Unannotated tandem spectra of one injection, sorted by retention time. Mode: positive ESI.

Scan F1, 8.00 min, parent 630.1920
**strong (>20%)** 371.1039, 223.0625, 225.0431, 355.0727, 627.3981, 297.0795, 299.0684, 372.1064, 445.1139, 446.1208, 627.9034, 341.0120, 359.0276, 285.0128, 227.0422, 248.9955, 207.0495, 356.0751

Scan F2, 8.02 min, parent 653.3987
**strong (>20%)** 653.3961
**medium (5-20%)** 483.3742, 329.2383, 598.9157, 175.1250, 311.3000, 534.9825, 576.3822, 651.3836, 651.5942, 374.2574, 650.4366, 310.3116, 650.2491, 210.0779, 243.1136, 337.8696, 535.0660

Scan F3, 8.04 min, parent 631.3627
**strong (>20%)** 631.3576
**medium (5-20%)** 355.0773, 108.0864, 461.1968, 223.0658, 371.0883, 169.0298, 299.0569, 371.0188, 292.0581, 283.1168, 592.5139, 195.0809, 237.1107, 393.3490, 399.2421, 475.3647, 226.0391

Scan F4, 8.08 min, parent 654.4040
**strong (>20%)** 373.2566, 654.4034, 651.4107, 381.2253, 652.2173, 137.1073, 203.0419, 323.0820, 652.5895
**medium (5-20%)** 121.0268, 499.3955, 546.3582, 311.2200, 651.6713, 293.1749, 324.0869, 355.2390, 138.1393

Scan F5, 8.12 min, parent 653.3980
**strong (>20%)** 653.4003, 373.2589
**medium (5-20%)** 227.1458, 453.2235, 253.1099, 650.4471, 243.0727, 539.4158, 438.9883, 574.1972, 432.4606, 483.1315, 608.5872, 651.6166, 409.2110, 250.2551, 327.3177, 651.5140

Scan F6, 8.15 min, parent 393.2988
**strong (>20%)** 393.2999
**medium (5-20%)** 197.0036, 152.1470
**weak (<5%)** 201.1883, 330.3147, 133.0890, 159.1208, 235.0929, 301.2956, 179.0593, 181.1201, 233.1284, 321.2955, 391.1692, 184.8950, 335.1804

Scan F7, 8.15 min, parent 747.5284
**strong (>20%)** 747.5267
**medium (5-20%)** 244.1669, 184.0759, 745.6636, 108.0849, 186.1298, 390.2342, 172.9122, 689.5266, 291.2236, 325.2891, 389.2606, 410.3740, 486.3319, 534.3322, 534.8447, 131.0864, 161.0883

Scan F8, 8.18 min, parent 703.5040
**strong (>20%)** 703.4940
**medium (5-20%)** 646.5063, 701.3747, 300.2944, 291.2283, 591.3968, 401.2446, 195.1041, 273.2581, 347.2826, 394.3823, 398.2361, 153.1324, 245.1446, 259.2427, 422.3773, 535.3323, 578.9215

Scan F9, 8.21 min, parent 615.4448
**strong (>20%)** 615.4469
**medium (5-20%)** 266.9402, 212.9180, 187.1146, 612.6185, 207.9694, 353.9569, 511.3351, 179.1181, 219.9381, 164.9444, 185.1127, 265.9455, 331.9518, 89.0598, 557.4412, 104.0673, 297.2020

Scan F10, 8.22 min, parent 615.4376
**strong (>20%)** 615.4432
**medium (5-20%)** 477.9854, 540.0060, 232.9207, 243.9385, 246.9205, 247.9323, 245.9330, 208.9651, 292.6922, 204.9753, 290.0066, 244.9247, 612.5135, 254.9646, 613.4351, 201.9715, 309.3270

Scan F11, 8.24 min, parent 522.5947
**strong (>20%)** 522.6010
**medium (5-20%)** 252.9075, 519.3387, 285.2096, 482.3207, 507.4166, 146.9801, 335.2790, 208.9367, 233.0510, 286.2102
**weak (<5%)** 409.2152, 476.6967, 201.0522, 339.2924, 268.3044, 267.1533, 299.2111

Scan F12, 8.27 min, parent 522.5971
**strong (>20%)** 522.5967
**medium (5-20%)** 481.2932, 121.0953, 329.2287, 329.1949, 485.4334, 325.0798, 390.9958, 459.3609, 301.1581, 483.3092, 519.3804, 270.3178, 341.2054, 393.2172, 121.0608, 268.1585, 303.1582

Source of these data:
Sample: a blank or control run
